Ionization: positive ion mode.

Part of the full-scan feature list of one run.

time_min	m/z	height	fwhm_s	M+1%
3.33	939.741	2.1e4	3	-
3.33	712.294	9.0e3	3	-
3.33	272.936	7.8e3	3	-
3.33	849.756	7.0e3	2	-
3.33	651.364	6.8e3	3	-
3.33	705.725	5.7e3	3	-
3.33	714.063	4.9e3	4	-
3.33	712.435	4.2e3	3	-
3.33	781.409	3.4e3	3	133
3.34	705.474	2.6e4	4	-
3.34	846.368	2.1e4	2	-
3.34	651.214	1.7e4	3	-
3.34	705.646	9.5e3	4	-
3.34	996.705	5.7e3	3	-
3.34	944.174	5.5e3	4	-
3.34	771.152	5.4e3	3	-
3.34	848.265	5.4e3	4	-
3.34	779.708	4.1e3	2	-
3.34	942.286	3.3e3	2	89
3.34	769.871	3.2e3	3	-
3.34	944.068	5.1e3	4	-
3.34	943.949	4.5e3	3	-
3.34	664.946	3.6e3	3	-
3.34	857.475	3.2e3	1	-
3.35	240.150	1.9e4	2	-
3.35	846.662	4.6e3	3	-
3.35	672.352	3.4e3	3	-
3.35	944.400	4.2e3	5	-
3.35	467.299	3.3e3	2	-
3.36	940.070	2.5e4	5	-
3.36	846.468	1.4e4	4	-
3.36	536.279	8.4e3	3	61
3.36	944.516	4.0e3	4	-
3.36	850.163	3.8e3	4	-
3.36	851.961	3.6e3	3	-
3.36	940.630	3.3e3	4	-
3.36	940.180	2.0e4	6	-
3.36	940.293	1.4e4	5	-
3.36	940.404	1.0e4	4	-
3.36	940.516	5.9e3	5	-
